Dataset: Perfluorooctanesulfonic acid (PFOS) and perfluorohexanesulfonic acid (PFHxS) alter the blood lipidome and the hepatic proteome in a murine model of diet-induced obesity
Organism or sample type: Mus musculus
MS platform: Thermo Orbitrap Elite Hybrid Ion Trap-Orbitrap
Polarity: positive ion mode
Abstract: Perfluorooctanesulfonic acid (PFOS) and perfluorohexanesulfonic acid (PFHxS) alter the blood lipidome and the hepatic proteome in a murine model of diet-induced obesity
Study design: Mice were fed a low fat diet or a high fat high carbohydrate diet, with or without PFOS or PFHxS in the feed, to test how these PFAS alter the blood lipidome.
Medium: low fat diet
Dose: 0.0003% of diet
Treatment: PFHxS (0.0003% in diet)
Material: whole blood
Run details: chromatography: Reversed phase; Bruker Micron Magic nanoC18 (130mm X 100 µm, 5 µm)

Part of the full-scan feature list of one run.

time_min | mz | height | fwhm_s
27.68 | 413.057 | 7.2e2 | 9
27.68 | 426.291 | 6.6e2 | 12
27.70 | 1037.270 | 1.6e3 | 17
27.73 | 454.868 | 1.4e3 | 7
27.73 | 582.103 | 8.1e2 | 123
27.73 | 450.873 | 7.3e2 | 26
27.75 | 596.154 | 1.7e3 | 42
27.75 | 367.269 | 7.1e2 | 26
27.77 | 552.330 | 1.0e3 | 86
27.85 | 413.077 | 2.0e4 | 19
27.85 | 389.251 | 3.0e3 | 31
27.89 | 432.091 | 4.3e3 | 21
27.89 | 432.068 | 8.4e2 | 24
27.89 | 448.099 | 6.1e2 | 52
28.01 | 1185.308 | 7.9e2 | 16
28.01 | 1111.289 | 7.2e2 | 23
28.01 | 388.196 | 6.2e2 | 91
28.03 | 466.141 | 6.6e2 | 40
28.24 | 597.152 | 7.0e2 | 50
28.30 | 576.330 | 7.0e2 | 36
28.45 | 360.032 | 8.6e2 | 14
28.47 | 518.324 | 6.9e2 | 78
28.52 | 487.092 | 1.6e3 | 41
28.52 | 571.344 | 1.2e3 | 30
28.54 | 536.335 | 6.9e2 | 41
28.57 | 1037.270 | 2.2e3 | 4
28.57 | 1186.309 | 7.8e2 | 10
28.61 | 413.077 | 2.4e3 | 56
28.65 | 570.340 | 4.3e3 | 31
28.77 | 610.335 | 6.4e2 | 15
28.82 | 511.121 | 6.9e2 | 7
28.82 | 1038.271 | 6.3e2 | 15
28.92 | 866.801 | 7.3e2 | 64
28.92 | 431.225 | 6.1e2 | 10
28.96 | 483.076 | 7.4e2 | 37
28.99 | 758.222 | 2.5e3 | 433
28.99 | 651.145 | 2.3e3 | 552
28.99 | 689.158 | 1.2e3 | 16
28.99 | 653.143 | 8.7e2 | 25
28.99 | 1053.774 | 7.9e2 | 37
28.99 | 1002.776 | 6.4e2 | 18
28.99 | 594.852 | 6.2e2 | 73
29.07 | 432.090 | 1.3e3 | 35
29.09 | 600.868 | 9.6e2 | 53
29.09 | 471.096 | 7.0e2 | 47
29.09 | 433.047 | 6.8e2 | 28
29.12 | 450.114 | 6.2e2 | 6
29.21 | 523.113 | 1.9e3 | 29
29.23 | 481.155 | 6.1e2 | 26
29.26 | 443.141 | 9.3e2 | 170
29.26 | 365.193 | 7.1e2 | 32
29.26 | 529.072 | 6.1e2 | 35
29.30 | 452.870 | 1.1e3 | 22
29.30 | 353.194 | 6.3e2 | 20
29.30 | 1008.793 | 6.1e2 | 27
29.33 | 428.891 | 3.1e3 | 12
29.33 | 431.092 | 1.7e3 | 24
29.33 | 698.255 | 7.3e2 | 32
29.33 | 353.157 | 7.2e2 | 16
29.33 | 424.897 | 6.6e2 | 57
29.35 | 544.118 | 9.1e2 | 34
29.35 | 475.251 | 8.3e2 | 9
29.35 | 359.064 | 6.5e2 | 14
29.38 | 670.174 | 8.7e2 | 79
29.38 | 450.114 | 6.5e2 | 12
29.41 | 584.275 | 2.2e3 | 14
29.41 | 606.257 | 1.9e3 | 13
29.44 | 533.191 | 1.3e3 | 392
29.44 | 608.319 | 6.7e2 | 47
29.50 | 418.280 | 6.9e2 | 22
29.52 | 522.114 | 6.1e2 | 62
29.55 | 365.157 | 8.6e2 | 40
29.57 | 564.140 | 3.3e3 | 12
29.57 | 1044.036 | 6.8e2 | 22
29.59 | 430.888 | 1.1e4 | 6
29.59 | 428.891 | 5.2e3 | 6
29.59 | 452.870 | 3.3e3 | 6
29.59 | 434.882 | 3.2e3 | 9
29.59 | 454.867 | 2.7e3 | 7
29.59 | 450.873 | 1.5e3 | 9
29.59 | 436.880 | 8.5e2 | 23
29.59 | 389.251 | 7.1e2 | 28
29.75 | 598.299 | 1.1e3 | 12
29.87 | 356.103 | 1.3e3 | 28
29.94 | 432.090 | 9.9e2 | 12
29.97 | 597.133 | 9.1e2 | 51
29.97 | 360.032 | 7.6e2 | 26
29.99 | 558.348 | 7.3e2 | 8
30.08 | 397.183 | 6.1e2 | 73
30.15 | 430.888 | 6.6e3 | 18
30.15 | 432.885 | 5.9e3 | 18
30.15 | 428.891 | 3.7e3 | 18
30.15 | 434.882 | 2.5e3 | 16
30.15 | 452.870 | 1.9e3 | 7
30.15 | 454.867 | 1.5e3 | 18
30.15 | 450.873 | 9.3e2 | 15
30.15 | 509.874 | 8.2e2 | 8
30.15 | 456.864 | 8.1e2 | 13
30.19 | 465.143 | 1.5e3 | 165
30.19 | 436.879 | 9.9e2 | 24
